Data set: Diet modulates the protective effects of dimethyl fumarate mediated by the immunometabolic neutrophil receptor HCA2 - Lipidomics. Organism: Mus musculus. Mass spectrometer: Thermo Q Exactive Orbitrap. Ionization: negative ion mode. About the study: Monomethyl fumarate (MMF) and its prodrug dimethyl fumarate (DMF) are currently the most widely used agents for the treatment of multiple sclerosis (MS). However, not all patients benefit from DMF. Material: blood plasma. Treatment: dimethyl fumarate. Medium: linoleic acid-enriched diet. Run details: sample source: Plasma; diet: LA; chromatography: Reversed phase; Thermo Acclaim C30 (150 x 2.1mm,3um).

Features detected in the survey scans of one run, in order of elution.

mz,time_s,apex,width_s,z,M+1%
654.582,945,1.0e5,10,-,-
828.531,945,1.0e5,12,1,48
826.531,945,8.7e4,10,-,-
1039.726,945,7.5e4,17,1,92
768.557,945,7.4e4,17,1,47
1105.626,945,6.6e4,10,-,-
942.586,945,6.5e4,17,-,-
1054.562,945,6.4e4,13,-,-
1010.574,945,6.1e4,13,-,-
970.731,945,5.8e4,10,-,-
986.725,945,5.8e4,10,-,-
724.649,945,5.1e4,10,-,-
1078.559,945,4.7e4,12,-,-
792.572,945,4.6e4,12,-,-
714.846,945,4.5e4,16,-,-
1022.634,945,4.1e4,10,-,-
854.677,948,1.0e6,13,1,54
856.691,948,6.7e5,13,-,-
678.607,948,5.7e5,13,1,49
808.671,948,4.4e5,10,1,49
632.601,948,3.7e5,13,1,46
1036.756,948,3.7e5,10,1,57
810.685,948,2.4e5,13,-,-
901.667,948,2.1e5,15,1,51
844.648,948,2.0e5,13,-,-
656.887,948,1.8e5,42,-,-
922.661,948,1.6e5,10,1,56
990.750,948,1.5e5,10,1,49
668.579,948,1.5e5,10,-,-
724.875,948,1.4e5,40,-,-
1143.646,948,1.3e5,32,1,67
969.654,948,1.2e5,15,1,48
1104.744,948,1.1e5,10,-,-
918.587,948,9.1e4,15,1,66
792.863,948,8.8e4,38,-,-
986.574,948,8.4e4,12,1,44
1037.642,948,7.2e4,15,1,53
578.871,948,6.0e4,32,-,-
646.858,948,5.9e4,32,-,-
1173.614,948,5.3e4,12,-,-
824.615,948,5.2e4,12,-,-
809.628,948,4.8e4,16,-,-
670.578,948,4.8e4,12,-,-
953.699,948,4.7e4,10,-,-
860.851,948,4.2e4,18,-,-
812.666,950,4.2e5,12,1,58
885.712,950,1.5e5,19,1,55
662.612,950,1.1e5,17,-,-
744.595,950,8.4e4,15,-,-
875.658,950,6.5e4,21,1,68
640.537,950,6.0e4,10,-,-
708.618,950,4.8e4,23,-,-
701.608,952,6.5e5,21,-,-
816.616,952,4.2e5,16,1,50
884.602,952,7.9e4,13,-,-
674.588,955,7.1e5,13,1,45
498.785,955,1.9e5,40,-,-
790.600,955,1.5e5,21,1,58
752.604,955,1.5e5,11,-,-
728.646,955,1.4e5,11,-,-
352.854,955,1.2e5,54,-,-
366.870,955,1.0e5,39,-,-
483.798,955,8.5e4,43,-,-
800.518,955,8.4e4,11,-,-
469.782,955,8.1e4,51,-,-
1013.679,955,8.0e4,15,1,67
698.632,955,6.3e4,11,-,-
571.850,955,4.6e4,48,-,-
496.790,955,4.0e4,61,-,-
780.594,957,8.9e5,12,1,42
877.704,957,8.4e5,14,1,57
958.684,957,4.7e5,12,1,57
880.667,957,2.5e5,12,-,-
784.669,957,2.4e5,11,-,-
945.690,957,2.0e5,14,1,69
932.795,957,1.6e5,15,1,70
930.655,957,1.4e5,17,1,45
692.622,957,1.3e5,21,1,40
1026.674,957,1.2e5,15,1,66
848.580,957,1.2e5,14,1,71
817.679,957,1.1e5,15,-,-
882.665,957,1.1e5,12,-,-
646.617,957,1.0e5,21,1,48
1404.597,957,8.6e4,19,-,-
1094.662,957,7.5e4,11,-,-
1081.668,957,6.8e4,15,-,-
1149.567,957,5.4e4,19,1,71
1217.552,957,5.3e4,13,-,-
938.690,957,5.2e4,23,-,-
1540.574,957,5.0e4,20,-,-
1126.583,957,4.8e4,18,-,-
465.788,957,4.7e4,19,-,-
2000.298,957,4.6e4,13,1,113
1796.332,957,4.5e4,11,-,-
1271.593,957,4.4e4,25,-,-
730.578,957,4.3e4,11,-,-
428.070,957,4.2e4,23,-,-
1277.573,957,4.0e4,16,-,-
1964.317,957,3.9e4,9,-,-
1185.616,961,8.9e5,19,1,62
1253.602,961,6.5e5,19,1,59
868.690,961,4.5e5,13,1,53
1321.590,961,4.5e5,19,1,63
830.675,961,4.2e5,11,-,-
1646.354,961,4.0e5,13,1,100
1714.341,961,3.7e5,11,1,89
1782.326,961,3.6e5,11,1,90
652.590,961,3.2e5,15,1,41
991.609,961,2.7e5,14,1,57
1850.313,961,2.4e5,13,1,131
1131.643,961,2.3e5,17,1,49
1918.301,961,2.1e5,13,1,107
606.584,961,2.0e5,15,1,58
1986.289,961,1.9e5,13,1,104
1059.596,961,1.9e5,17,1,61
836.654,961,1.8e5,24,1,64
2054.273,961,1.6e5,11,1,107
896.677,961,1.6e5,25,1,47
822.686,961,1.5e5,11,1,63
686.427,961,1.5e5,38,1,54
996.672,961,1.5e5,19,1,25
1175.586,961,1.4e5,23,1,60
2122.264,961,1.2e5,13,1,130
658.396,961,1.2e5,66,1,41
1195.570,961,1.2e5,19,1,64
889.707,961,1.1e5,13,-,-
1013.593,961,9.9e4,20,-,-
1005.624,961,9.0e4,17,-,-
936.676,961,8.5e4,19,-,-
2190.249,961,8.3e4,13,1,102
714.459,961,8.0e4,38,-,-
907.686,961,8.0e4,11,-,-
1331.545,961,7.9e4,19,1,58
1179.600,961,7.9e4,11,-,-
1058.596,961,7.7e4,11,-,-
990.607,961,7.7e4,11,-,-
1111.608,961,7.2e4,14,-,-
2068.286,961,6.9e4,9,1,58
1338.578,961,6.9e4,19,1,64
438.099,961,6.6e4,15,-,-
1043.625,961,6.6e4,16,-,-
975.637,961,6.5e4,13,-,-
794.607,961,6.2e4,9,-,-
1081.577,961,6.2e4,22,-,-
846.613,961,6.1e4,13,-,-
957.690,961,5.6e4,13,-,-
1932.314,961,5.2e4,12,-,-
1161.652,961,5.1e4,11,1,106
1093.664,961,5.0e4,14,-,-
1864.332,961,5.0e4,14,1,113
786.601,961,4.9e4,14,-,-
1247.584,961,4.9e4,16,-,-
672.413,961,4.8e4,27,-,-
742.489,961,4.3e4,48,-,-
1209.589,961,4.3e4,13,-,-
903.638,963,2.3e5,17,1,57
971.624,963,2.2e5,17,1,55
1039.613,963,2.2e5,19,1,54
1199.631,963,1.8e5,19,1,62
1127.585,963,1.6e5,19,1,60
1066.628,963,1.2e5,19,1,61
744.557,963,1.2e5,14,-,-
1134.616,963,1.1e5,19,1,56
866.631,963,1.1e5,12,1,54
1263.558,963,9.0e4,20,1,70
669.581,963,6.3e4,26,-,-
1406.566,963,5.9e4,26,1,66
2136.280,963,5.7e4,17,1,80
853.643,963,5.5e4,13,-,-
694.635,963,5.5e4,18,-,-
1399.533,963,5.1e4,14,1,69
700.443,963,4.4e4,43,-,-
1141.596,963,4.4e4,11,-,-
1389.577,964,3.0e5,19,1,68
1063.655,964,2.4e5,20,1,63
1457.565,964,2.1e5,20,1,71
1107.600,964,1.9e5,19,1,64
1267.618,964,1.6e5,19,1,63
1525.553,964,1.5e5,19,1,71
1335.606,964,1.4e5,19,1,59
1243.575,964,1.4e5,16,1,52
998.644,964,1.3e5,19,1,64
1403.594,964,1.2e5,19,-,-
1593.541,964,1.1e5,19,1,66
1202.604,964,9.8e4,19,1,57
1311.560,964,9.7e4,20,1,66
1270.590,964,8.4e4,19,-,-
1379.548,964,8.3e4,19,1,75
1447.539,964,8.1e4,19,1,56
1025.678,964,6.6e4,16,-,-
1229.640,964,5.9e4,14,-,-
642.562,964,5.8e4,14,-,-
1909.278,964,4.2e4,16,-,-
668.622,966,1.9e5,11,1,53
714.627,966,9.5e4,10,-,-
871.663,966,8.2e4,11,-,-
1539.570,966,7.8e4,19,-,-
1661.529,966,6.7e4,19,-,-
920.676,966,6.5e4,23,-,-
1006.630,966,6.5e4,19,-,-
541.464,966,6.0e4,20,-,-
1607.557,966,5.2e4,22,-,-
1515.526,966,4.6e4,19,1,77
1180.798,968,6.2e4,8,-,-
757.626,968,4.8e4,8,-,-
666.607,968,4.5e4,13,-,-
676.399,969,1.1e5,66,-,-
648.367,969,9.0e4,50,1,50
394.891,969,7.6e4,69,-,-
808.625,971,5.3e5,14,1,52
876.617,971,1.1e5,11,1,58
500.786,971,9.8e4,44,-,-
514.801,971,9.2e4,59,-,-
774.620,971,8.7e4,24,1,47
526.817,971,7.1e4,51,-,-
945.604,971,6.3e4,22,-,-
944.604,971,6.2e4,9,-,-
704.429,971,5.2e4,56,-,-
678.395,971,4.4e4,56,-,-
886.702,973,3.6e5,10,1,55
1090.854,973,1.8e5,10,1,76
941.592,973,1.3e5,7,1,92
958.576,973,1.3e5,7,1,49
896.598,973,1.2e5,13,1,53
964.584,973,1.1e5,13,1,61
924.617,973,1.1e5,13,-,-
1114.628,973,9.1e4,10,1,55
926.614,973,8.6e4,10,-,-
931.563,973,8.1e4,9,-,-
992.666,973,7.9e4,9,-,-
961.574,973,7.6e4,12,-,-
1643.355,973,7.3e4,7,1,88
1100.556,973,6.6e4,10,-,-
1847.311,973,6.2e4,7,1,72
1711.342,973,5.3e4,7,1,109
919.698,973,5.0e4,10,-,-
1080.574,973,4.6e4,7,-,-
1078.576,973,4.2e4,14,-,-
715.461,973,4.1e4,45,-,-
900.637,973,4.0e4,9,-,-
921.682,973,4.0e4,14,-,-
1779.330,973,4.0e4,7,-,-
978.651,974,5.1e5,10,1,53
942.690,974,4.8e5,12,1,52
856.691,974,4.6e5,10,-,-
864.675,974,3.1e5,12,1,56
850.598,974,2.8e5,12,1,49
678.607,974,2.3e5,12,1,54
924.675,974,2.0e5,12,-,-
632.600,974,1.7e5,9,1,53
1046.640,974,1.7e5,10,1,59
918.587,974,1.4e5,12,1,49
1010.677,974,1.3e5,12,1,71
986.573,974,1.1e5,12,1,60
634.616,974,7.3e4,12,-,-
956.709,974,7.0e4,12,1,65
956.654,974,6.7e4,10,-,-
1054.562,974,6.6e4,12,1,66
1032.569,974,6.4e4,9,-,-
695.597,974,6.4e4,9,-,-
1182.613,974,6.3e4,9,-,-
730.578,974,5.5e4,12,-,-
878.593,974,5.1e4,14,1,61
928.621,974,5.0e4,12,-,-
756.595,977,9.2e5,14,1,44
824.582,977,1.9e5,14,1,47
693.549,977,1.1e5,10,-,-
892.569,977,8.2e4,13,1,50
996.823,977,6.4e4,23,-,-
1122.551,977,6.0e4,10,-,-
1028.547,977,6.0e4,13,-,-
874.867,977,5.6e4,30,-,-
1096.534,977,4.8e4,11,-,-
1010.842,977,4.4e4,24,-,-
588.900,980,3.5e5,38,-,-
520.912,980,2.9e5,41,-,-
656.888,980,2.4e5,30,-,-
724.876,980,2.1e5,28,-,-
664.629,980,1.5e5,16,-,-
792.864,980,1.3e5,25,-,-
1510.943,980,1.1e5,14,1,93
670.904,980,1.0e5,27,-,-
738.891,980,9.9e4,33,-,-
806.879,980,8.5e4,25,-,-
578.871,980,8.1e4,31,-,-
714.846,980,7.7e4,28,-,-
646.859,980,7.5e4,25,-,-
928.839,980,7.3e4,25,-,-
378.155,980,6.3e4,15,-,-
510.883,980,6.2e4,25,-,-
384.936,980,6.1e4,25,-,-
605.890,980,5.3e4,25,-,-
782.835,980,5.0e4,27,-,-
666.843,980,4.8e4,30,-,-
466.940,980,4.6e4,30,-,-
734.831,980,4.0e4,27,-,-
784.622,982,2.1e5,22,-,-
922.695,982,1.9e5,24,1,60
677.402,982,5.4e4,60,-,-
683.643,985,4.0e4,15,-,-
846.663,988,7.0e5,19,-,-
806.609,988,4.8e5,12,1,52
1018.746,988,1.6e5,12,1,57
724.649,988,1.2e5,15,1,47
820.649,988,1.2e5,24,1,42
860.851,988,1.0e5,25,-,-
874.599,988,9.8e4,12,-,-
972.739,988,9.4e4,12,1,60
732.594,988,7.3e4,12,1,68
728.645,988,5.8e4,9,-,-
654.606,988,5.7e4,9,-,-
786.635,988,5.4e4,15,1,77
942.854,988,5.2e4,25,-,-
736.648,990,3.7e5,15,1,53
1340.242,990,1.5e5,10,-,-
678.643,990,1.3e5,12,1,51
953.697,990,9.8e4,26,1,69
1219.856,990,9.1e4,10,-,-
769.648,990,7.7e4,10,-,-
390.375,990,7.5e4,10,-,-
598.855,990,5.7e4,32,-,-
1021.685,990,5.1e4,12,1,79
1089.674,990,4.9e4,12,1,54
1122.770,990,4.6e4,21,-,-
612.871,990,4.0e4,32,-,-
1137.739,990,3.9e4,27,1,83
791.539,992,7.9e5,10,1,53
781.510,992,5.1e5,12,1,53
826.597,992,5.0e5,13,1,53
885.709,992,5.0e5,19,1,60
808.521,992,3.4e5,12,1,51
706.637,992,3.0e5,10,1,47
940.800,992,2.5e5,12,1,66
774.560,992,2.3e5,10,1,55
962.572,992,1.8e5,13,1,53
940.673,992,1.6e5,13,-,-
1030.560,992,1.6e5,10,1,47
774.529,992,1.6e5,12,1,48
1163.753,992,1.4e5,15,1,70
729.545,992,1.2e5,13,1,44
1098.546,992,1.0e5,10,1,62
900.672,992,8.5e4,24,1,69
728.539,992,7.9e4,10,-,-
1342.251,992,6.7e4,10,-,-
638.612,992,6.3e4,10,-,-
636.596,992,5.9e4,10,-,-
1302.510,992,5.5e4,10,-,-
1234.521,992,5.5e4,10,-,-
680.859,992,4.4e4,32,-,-
1370.495,992,4.3e4,10,-,-
1185.734,992,4.2e4,12,-,-
869.651,992,3.9e4,10,-,-
826.680,995,6.9e5,13,1,46
872.684,995,5.8e5,16,1,53
847.694,995,4.4e5,16,1,63
894.585,995,2.0e5,13,1,62
787.672,995,7.0e4,13,-,-
1008.662,995,5.5e4,10,-,-
1032.743,995,5.3e4,11,-,-
715.622,998,4.0e5,12,-,-
896.677,998,2.6e5,21,1,64
688.603,1001,7.1e5,12,1,51
914.690,1001,2.3e5,19,1,80
784.502,1001,2.2e5,14,-,-
844.687,1001,2.0e5,11,-,-
876.611,1001,1.0e5,23,-,-
1597.525,1001,6.7e4,26,-,-
962.687,1001,6.5e4,12,-,-
1095.752,1001,5.4e4,21,-,-
958.730,1001,5.3e4,29,-,-
1335.602,1004,7.0e5,23,1,60
941.696,1004,6.0e5,16,1,59
914.782,1004,5.1e5,11,-,-
808.624,1004,5.1e5,17,1,43
765.522,1004,4.5e5,11,1,57
1005.622,1004,3.9e5,16,1,43
1471.578,1004,3.0e5,26,-,-
882.706,1004,2.6e5,11,1,46
946.807,1004,2.4e5,11,-,-
742.658,1004,2.3e5,11,-,-
1073.608,1004,2.2e5,16,1,63
944.669,1004,2.2e5,16,1,68
734.591,1004,2.2e5,14,-,-
862.656,1004,2.0e5,27,1,66
755.494,1004,1.8e5,11,-,-
680.620,1004,1.7e5,19,1,44
1216.616,1004,1.5e5,19,1,57
748.541,1004,1.4e5,11,-,-
1019.637,1004,1.3e5,13,-,-
1277.570,1004,1.2e5,16,-,-
2028.327,1004,1.2e5,13,1,142
2164.298,1004,1.1e5,16,1,74
1027.603,1004,1.0e5,22,-,-
1039.693,1004,9.9e4,20,-,-
1125.624,1004,9.6e4,19,-,-
1825.372,1004,9.6e4,11,-,-
867.659,1004,9.5e4,17,-,-
750.540,1004,9.4e4,11,-,-
971.706,1004,9.0e4,13,-,-
1345.558,1004,7.0e4,31,-,-
